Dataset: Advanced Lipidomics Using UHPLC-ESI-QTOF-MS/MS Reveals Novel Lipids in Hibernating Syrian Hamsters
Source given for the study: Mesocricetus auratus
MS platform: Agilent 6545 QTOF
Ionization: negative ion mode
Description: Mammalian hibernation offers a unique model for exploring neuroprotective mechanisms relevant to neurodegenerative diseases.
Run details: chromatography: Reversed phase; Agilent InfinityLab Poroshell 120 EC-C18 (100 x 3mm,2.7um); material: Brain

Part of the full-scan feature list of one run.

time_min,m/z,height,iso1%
12.15,223.082,6.8e2,-
12.17,417.322,2.2e3,-
12.17,309.279,1.1e3,-
12.17,99.023,9.7e2,-
12.17,693.480,9.1e2,-
12.17,768.669,9.0e2,-
12.17,1005.771,9.0e2,-
12.17,728.620,6.3e2,-
12.18,1034.709,3.2e3,-
12.18,924.674,2.8e3,-
12.18,728.540,2.4e3,-
12.18,726.539,1.9e3,-
12.18,924.804,1.6e3,-
12.18,701.603,1.3e3,-
12.18,130.944,1.0e3,-
12.18,665.626,7.1e2,-
12.20,930.884,3.6e3,74
12.20,712.638,3.3e3,35
12.20,734.592,3.2e3,-
12.20,902.853,3.1e3,63
12.20,698.628,2.4e3,-
12.20,657.576,2.0e3,-
12.20,650.609,1.9e3,-
12.20,780.588,1.8e3,-
12.20,746.640,1.5e3,35
12.20,736.644,1.5e3,-
12.20,972.805,1.2e3,65
12.20,1006.782,1.2e3,56
12.20,958.789,1.1e3,-
12.20,713.606,9.9e2,-
12.20,938.820,9.7e2,-
12.20,1012.770,9.1e2,-
12.22,854.709,3.5e3,-
12.22,992.697,3.0e3,-
12.22,826.632,2.0e3,41
12.22,860.667,1.9e3,-
12.22,960.642,1.7e3,-
12.22,793.655,1.3e3,63
12.22,704.620,9.9e2,-
12.22,745.631,8.6e2,-
12.22,917.704,7.7e2,76
12.22,810.596,5.8e2,-
12.23,770.606,3.5e3,47
12.23,800.617,3.3e3,42
12.23,900.714,3.1e3,58
12.23,555.514,2.3e3,-
12.23,718.589,2.1e3,-
12.23,396.392,1.7e3,-
12.23,796.623,1.5e3,59
12.23,982.717,1.4e3,-
12.23,882.618,1.1e3,-
12.23,689.572,7.5e2,-
12.23,607.566,6.5e2,-
12.25,903.688,3.5e3,52
12.25,409.404,2.9e3,-
12.25,988.772,1.6e3,-
12.25,1026.774,1.5e3,59
12.25,852.610,9.0e2,-
12.27,898.733,1.8e3,70
12.27,956.716,1.2e3,-
12.27,984.686,1.1e3,80
12.29,926.691,3.2e3,-
12.29,851.676,2.5e3,-
12.29,902.686,2.4e3,-
12.29,928.699,1.9e3,47
12.29,626.360,1.5e3,-
12.29,899.682,1.3e3,-
12.29,1037.719,1.1e3,-
12.29,240.969,8.0e2,-
12.29,1066.691,6.2e2,-
12.30,695.582,2.4e3,-
12.30,884.718,2.1e3,-
12.30,715.588,1.8e3,61
12.30,521.274,8.9e2,-
12.30,565.519,8.6e2,-
12.30,782.599,6.0e2,-
12.32,752.676,1.8e3,57
12.32,715.618,8.6e2,-
12.32,755.650,8.2e2,-
12.32,756.660,7.0e2,-
12.32,789.627,5.5e2,-
12.34,670.590,3.0e3,56
12.34,727.620,2.6e3,59
12.34,700.601,2.3e3,-
12.34,729.634,2.2e3,-
12.34,748.606,2.1e3,60
12.34,702.613,2.0e3,-
12.34,1030.783,2.0e3,83
12.34,895.702,1.9e3,-
12.34,981.770,1.6e3,-
12.34,780.634,1.4e3,47
12.34,779.635,1.3e3,-
12.34,666.637,1.2e3,-
12.36,842.707,3.4e3,-
12.36,1012.772,2.1e3,82
12.36,948.627,1.9e3,39
12.36,1008.797,1.6e3,-
12.36,878.687,1.2e3,-
12.36,1030.628,8.0e2,-
12.36,871.687,6.9e2,-
12.36,294.180,6.4e2,-
12.36,732.626,6.0e2,-
12.38,810.638,3.2e3,54
12.38,866.623,3.1e3,47
12.38,890.687,1.8e3,-
12.38,758.606,1.6e3,49
12.38,917.704,1.0e3,-
12.38,482.298,9.4e2,-
12.38,876.724,8.0e2,-
12.38,892.639,7.2e2,-
12.38,957.722,6.1e2,-
12.38,99.971,6.0e2,-
12.38,1039.789,5.8e2,-
12.38,810.582,5.5e2,-
12.38,237.080,5.1e2,-
12.39,639.557,1.6e3,60
12.39,641.529,1.5e3,46
12.39,424.423,1.5e3,-
12.39,667.544,1.3e3,45
12.39,1016.802,1.0e3,71
12.41,621.582,6.0e2,-
12.43,659.537,1.8e3,-
12.43,988.773,1.4e3,-
12.43,1014.786,9.1e2,58
12.43,309.279,8.3e2,-
12.45,719.589,1.0e3,-
12.45,605.020,5.8e2,-
12.45,205.159,5.6e2,-
12.45,723.665,5.4e2,-
12.46,696.650,3.5e3,41
12.46,964.773,1.8e3,63
12.46,938.758,1.8e3,-
12.46,455.278,1.7e3,-
12.46,990.787,1.5e3,64
12.46,692.655,1.5e3,-
12.46,737.637,1.4e3,-
12.46,493.338,1.1e3,-
12.46,457.275,9.6e2,-
12.46,579.535,6.8e2,-
12.48,762.622,3.5e3,48
12.48,966.787,3.0e3,63
12.48,740.676,2.3e3,43
12.48,885.702,2.0e3,45
12.48,551.009,1.3e3,-
12.48,743.651,9.8e2,48
12.48,770.683,7.0e2,-
12.48,325.149,6.8e2,-
12.48,766.692,5.7e2,-
12.48,948.592,5.2e2,-
12.48,390.000,4.9e2,-
12.50,859.686,2.7e3,55
12.50,856.722,1.7e3,-
12.50,746.640,1.1e3,-
12.50,648.630,1.0e3,63
12.50,862.662,8.9e2,-
12.50,798.639,7.9e2,-
12.50,773.660,7.8e2,-
12.52,1114.800,9.7e2,-
12.52,652.606,8.2e2,-
12.52,828.647,7.3e2,-
12.55,1008.799,1.8e3,61
12.55,1064.787,8.2e2,-
12.55,889.698,5.6e2,-
12.55,242.966,5.2e2,-
12.57,1040.804,1.5e3,73
12.57,456.280,6.3e2,-
12.59,723.613,2.4e3,46
12.59,829.584,2.0e3,-
12.59,366.270,6.1e2,-
12.59,288.997,5.8e2,-
12.59,180.015,5.4e2,-
12.59,930.715,1.0e3,46
12.59,749.630,8.2e2,-
12.59,697.598,6.9e2,-
12.61,713.641,1.8e3,46
12.61,807.670,1.2e3,71
12.61,780.708,1.2e3,48
12.61,686.622,9.0e2,-
12.61,764.638,8.7e2,-
12.61,605.027,6.3e2,-
12.63,1006.828,6.5e2,63
12.63,783.684,5.0e2,-
12.64,337.235,2.2e3,-
12.64,757.667,1.6e3,39
12.64,983.020,1.4e3,-
12.64,680.655,1.4e3,46
12.64,812.653,1.0e3,68
12.64,730.645,9.4e2,60
12.64,725.683,7.3e2,-
12.64,725.642,6.3e2,-
12.64,692.655,5.4e2,-
12.64,760.658,5.0e2,-
12.64,722.666,2.0e3,48
12.66,1016.804,1.7e3,66
12.66,582.368,5.3e2,-
12.68,341.268,5.1e2,-
12.68,1020.835,1.8e3,57
12.68,695.573,7.1e2,56
12.68,471.280,5.8e2,-
12.68,305.057,4.9e2,-
